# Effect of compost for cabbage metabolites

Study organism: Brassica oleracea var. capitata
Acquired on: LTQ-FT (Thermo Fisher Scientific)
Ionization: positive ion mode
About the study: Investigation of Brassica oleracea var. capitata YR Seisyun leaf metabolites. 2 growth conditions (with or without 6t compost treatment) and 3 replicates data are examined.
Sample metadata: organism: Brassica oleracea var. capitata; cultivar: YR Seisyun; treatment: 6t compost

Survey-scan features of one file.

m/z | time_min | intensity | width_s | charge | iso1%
327.271 | 41.63 | 1.8e4 | 27 | - | -
778.523 | 41.63 | 1.7e4 | 83 | - | -
601.349 | 41.63 | 9.9e3 | 39 | - | -
1124.754 | 41.66 | 8.3e3 | 33 | - | -
308.000 | 41.69 | 2.5e4 | 8 | - | -
612.289 | 41.69 | 7.7e3 | 8 | - | -
253.086 | 41.72 | 1.8e4 | 21 | - | -
188.021 | 41.72 | 1.1e4 | 17 | - | -
1103.702 | 41.76 | 4.1e4 | 1312 | - | -
309.997 | 41.76 | 2.2e4 | 11 | - | -
610.274 | 41.76 | 1.9e4 | 29 | - | -
778.499 | 41.76 | 1.8e4 | 93 | - | -
496.324 | 41.76 | 1.4e4 | 9 | - | -
727.329 | 41.76 | 8.7e3 | 113 | - | -
338.346 | 41.76 | 7.5e3 | 17 | - | -
382.029 | 41.79 | 3.0e4 | 31 | - | -
1495.763 | 41.79 | 1.8e4 | 105 | - | -
1124.723 | 41.79 | 1.5e4 | 21 | - | -
595.471 | 41.79 | 1.4e4 | 14 | - | -
405.209 | 41.79 | 8.7e3 | 29 | - | -
811.400 | 41.82 | 2.3e4 | 31 | - | -
810.453 | 41.82 | 8.1e3 | 23 | - | -
609.291 | 41.85 | 4.4e4 | 27 | - | -
647.392 | 41.85 | 9.3e3 | 21 | - | -
253.086 | 41.88 | 2.1e4 | 25 | - | -
189.019 | 41.88 | 1.2e4 | 25 | - | -
381.035 | 41.91 | 3.9e4 | 50 | - | -
539.619 | 41.91 | 1.2e4 | 11 | - | -
304.646 | 41.91 | 1.1e4 | 27 | - | -
376.022 | 41.91 | 1.0e4 | 10 | - | -
266.232 | 41.95 | 3.0e4 | 31 | - | -
382.029 | 41.95 | 2.8e4 | 25 | - | -
1134.745 | 41.95 | 8.0e3 | 20 | - | -
308.000 | 41.98 | 2.5e4 | 17 | - | -
612.208 | 42.01 | 1.4e4 | 47 | - | -
779.502 | 42.01 | 1.1e4 | 23 | - | -
188.021 | 42.01 | 1.1e4 | 16 | - | -
309.997 | 42.08 | 2.5e4 | 27 | - | -
1123.717 | 42.08 | 2.0e4 | 66 | - | -
223.544 | 42.08 | 1.2e4 | 72 | - | -
1101.766 | 42.08 | 1.0e4 | 37 | - | -
188.019 | 42.11 | 2.4e4 | 39 | - | -
380.039 | 42.11 | 2.0e4 | 8 | - | -
315.093 | 42.11 | 1.1e4 | 12 | - | -
311.994 | 42.11 | 1.0e4 | 16 | - | -
725.474 | 42.11 | 1.0e4 | 16 | - | -
726.377 | 42.14 | 1.3e4 | 22 | - | -
383.367 | 42.14 | 1.3e4 | 24 | - | -
609.291 | 42.21 | 4.5e4 | 29 | - | -
463.130 | 42.24 | 2.4e4 | 61 | - | -
551.853 | 42.27 | 2.4e4 | 101 | - | -
383.367 | 42.27 | 1.9e4 | 24 | - | -
833.500 | 42.27 | 1.1e4 | 8 | - | -
522.355 | 42.31 | 1.7e4 | 8 | - | -
480.308 | 42.34 | 3.1e4 | 10 | - | -
595.472 | 42.34 | 1.3e4 | 28 | - | -
117.589 | 42.34 | 1.2e4 | 76 | - | -
545.943 | 42.34 | 1.0e4 | 49 | - | -
381.035 | 42.37 | 4.5e4 | 12 | - | -
235.036 | 42.37 | 2.3e4 | 10 | - | -
610.296 | 42.37 | 1.2e4 | 18 | - | -
378.018 | 42.37 | 1.1e4 | 39 | - | -
253.086 | 42.41 | 2.3e4 | 10 | - | -
709.444 | 42.41 | 1.0e4 | 14 | - | -
327.271 | 42.47 | 1.6e4 | 18 | - | -
733.465 | 42.47 | 1.4e4 | 127 | - | -
726.389 | 42.47 | 1.0e4 | 8 | - | -
541.615 | 42.47 | 1.0e4 | 18 | - | -
405.447 | 42.47 | 8.4e3 | 18 | - | -
308.000 | 42.50 | 3.2e4 | 31 | - | -
380.039 | 42.50 | 2.7e4 | 10 | - | -
188.017 | 42.50 | 2.5e4 | 99 | - | -
253.086 | 42.50 | 1.5e4 | 12 | - | -
715.455 | 42.50 | 1.1e4 | 12 | - | -
1139.574 | 42.50 | 1.0e4 | 28 | 1 | 84
640.286 | 42.50 | 9.7e3 | 24 | - | -
405.200 | 42.50 | 7.8e3 | 20 | - | -
818.413 | 42.54 | 1.9e4 | 44 | - | -
694.452 | 42.54 | 1.7e4 | 177 | - | -
345.282 | 42.54 | 1.6e4 | 38 | - | -
546.278 | 42.54 | 1.2e4 | 20 | - | -
309.997 | 42.57 | 2.1e4 | 24 | - | -
559.363 | 42.57 | 1.3e4 | 91 | - | -
551.853 | 42.60 | 2.0e4 | 34 | - | -
583.415 | 42.60 | 1.5e4 | 14 | - | -
810.956 | 42.60 | 9.4e3 | 67 | - | -
378.018 | 42.60 | 9.4e3 | 40 | - | -
188.019 | 42.64 | 2.5e4 | 48 | - | -
308.000 | 42.64 | 2.4e4 | 10 | - | -
249.206 | 42.64 | 1.9e4 | 16 | - | -
596.475 | 42.64 | 1.1e4 | 24 | - | -
561.826 | 42.64 | 1.1e4 | 32 | - | -
608.268 | 42.64 | 1.0e4 | 16 | - | -
253.086 | 42.70 | 1.9e4 | 8 | - | -
383.367 | 42.70 | 1.7e4 | 30 | - | -
539.622 | 42.70 | 1.5e4 | 32 | - | -
469.347 | 42.70 | 1.2e4 | 20 | - | -
726.345 | 42.70 | 7.8e3 | 26 | - | -
810.938 | 42.74 | 1.8e4 | 53 | - | -
117.589 | 42.74 | 1.5e4 | 22 | - | -
724.457 | 42.74 | 1.1e4 | 81 | - | -
703.454 | 42.74 | 8.9e3 | 28 | - | -
338.341 | 42.77 | 4.2e4 | 22 | 1 | 33
359.748 | 42.77 | 1.2e4 | 16 | - | -
1146.755 | 42.77 | 1.2e4 | 26 | - | -
341.251 | 42.77 | 9.6e3 | 8 | - | -
469.353 | 42.80 | 4.8e4 | 113 | - | -
609.237 | 42.80 | 1.1e4 | 71 | - | -
814.531 | 42.80 | 1.1e4 | 22 | - | -
304.645 | 42.80 | 7.8e3 | 24 | - | -
309.997 | 42.83 | 1.8e4 | 12 | - | -
850.543 | 42.83 | 1.1e4 | 20 | - | -
338.334 | 42.83 | 9.6e3 | 18 | - | -
224.185 | 42.83 | 9.4e3 | 45 | - | -
376.021 | 42.83 | 8.3e3 | 35 | - | -
118.092 | 42.83 | 8.3e3 | 34 | - | -
382.029 | 42.87 | 3.2e4 | 59 | - | -
522.355 | 42.87 | 2.4e4 | 22 | - | -
359.742 | 42.87 | 9.0e3 | 12 | - | -
562.344 | 42.87 | 8.9e3 | 51 | - | -
579.365 | 42.87 | 7.4e3 | 14 | - | -
188.016 | 42.90 | 2.5e4 | 32 | - | -
249.206 | 42.90 | 1.3e4 | 34 | - | -
223.544 | 42.90 | 1.0e4 | 49 | - | -
379.045 | 42.90 | 1.0e4 | 20 | - | -
235.185 | 42.90 | 9.7e3 | 26 | - | -
612.290 | 42.90 | 7.9e3 | 14 | - | -
811.401 | 42.93 | 2.3e4 | 18 | - | -
189.018 | 42.93 | 1.4e4 | 28 | - | -
266.232 | 42.97 | 3.2e4 | 34 | - | -
725.476 | 42.97 | 1.5e4 | 12 | - | -
540.600 | 43.00 | 9.9e3 | 29 | - | -
1125.606 | 43.00 | 9.0e3 | 85 | - | -
189.018 | 43.03 | 1.3e4 | 24 | - | -
304.645 | 43.03 | 8.3e3 | 33 | - | -
327.271 | 43.07 | 1.8e4 | 49 | - | -
541.281 | 43.10 | 3.9e4 | 67 | - | -
783.573 | 43.10 | 1.4e4 | 44 | - | -
309.997 | 43.13 | 2.6e4 | 22 | - | -
480.157 | 43.13 | 1.9e4 | 59 | - | -
541.615 | 43.13 | 1.4e4 | 43 | - | -
117.589 | 43.13 | 1.2e4 | 26 | - | -
556.172 | 43.13 | 1.1e4 | 35 | - | -
1495.759 | 43.16 | 1.5e4 | 32 | - | -
665.494 | 43.16 | 1.3e4 | 21 | - | -
376.022 | 43.20 | 1.3e4 | 24 | - | -
733.464 | 43.20 | 1.3e4 | 41 | - | -
405.208 | 43.20 | 8.2e3 | 16 | - | -
308.000 | 43.23 | 3.0e4 | 33 | - | -
380.039 | 43.23 | 2.3e4 | 23 | - | -
189.018 | 43.23 | 1.5e4 | 55 | - | -
1101.632 | 43.23 | 1.3e4 | 10 | - | -
565.349 | 43.23 | 1.3e4 | 39 | - | -
378.018 | 43.23 | 8.7e3 | 65 | - | -
266.232 | 43.26 | 3.2e4 | 18 | - | -
725.438 | 43.26 | 9.0e3 | 57 | - | -
143.118 | 43.29 | 7.6e3 | 14 | - | -
117.589 | 43.36 | 1.4e4 | 71 | - | -
725.476 | 43.36 | 1.0e4 | 14 | - | -
389.111 | 43.36 | 9.6e3 | 43 | - | -
701.476 | 43.36 | 8.5e3 | 18 | - | -
612.288 | 43.39 | 1.0e4 | 36 | - | -
379.029 | 43.42 | 1.5e4 | 89 | - | -
377.047 | 43.46 | 1.2e4 | 77 | - | -
1102.619 | 43.46 | 1.1e4 | 69 | - | -
269.811 | 43.46 | 1.1e4 | 26 | - | -
710.474 | 43.46 | 9.9e3 | 32 | - | -
745.467 | 43.46 | 8.8e3 | 14 | - | -
1140.572 | 43.49 | 8.4e3 | 22 | - | -
592.502 | 43.49 | 7.6e3 | 16 | - | -
621.271 | 43.53 | 3.4e4 | 53 | - | -
188.019 | 43.53 | 2.5e4 | 37 | - | -
327.271 | 43.53 | 2.0e4 | 16 | - | -
341.250 | 43.53 | 1.0e4 | 12 | - | -
309.997 | 43.56 | 2.4e4 | 22 | - | -
338.341 | 43.56 | 1.8e4 | 16 | - | -
189.015 | 43.56 | 1.6e4 | 79 | - | -
723.460 | 43.56 | 1.5e4 | 73 | - | -
610.210 | 43.56 | 9.0e3 | 57 | - | -
383.367 | 43.59 | 1.9e4 | 18 | - | -
253.086 | 43.59 | 1.7e4 | 53 | - | -
671.464 | 43.59 | 1.4e4 | 106 | - | -
541.281 | 43.62 | 3.8e4 | 40 | - | -
304.646 | 43.62 | 1.0e4 | 26 | - | -
1495.777 | 43.66 | 2.2e4 | 14 | - | -
327.271 | 43.66 | 2.0e4 | 12 | - | -
695.465 | 43.66 | 1.8e4 | 93 | - | -
540.593 | 43.66 | 1.3e4 | 47 | 3 | 66
223.544 | 43.66 | 1.1e4 | 32 | - | -
223.547 | 43.66 | 1.1e4 | 38 | - | -
307.997 | 43.66 | 8.5e3 | 14 | - | -
932.631 | 43.69 | 4.7e4 | 91 | - | -
934.637 | 43.69 | 1.1e4 | 10 | - | -
376.022 | 43.76 | 1.3e4 | 22 | - | -
915.603 | 43.76 | 1.3e4 | 30 | - | -
188.017 | 43.79 | 2.2e4 | 63 | - | -
249.206 | 43.79 | 1.4e4 | 49 | - | -
359.750 | 43.79 | 1.2e4 | 12 | - | -
1134.747 | 43.79 | 1.1e4 | 55 | - | -
562.344 | 43.79 | 8.6e3 | 51 | - | -
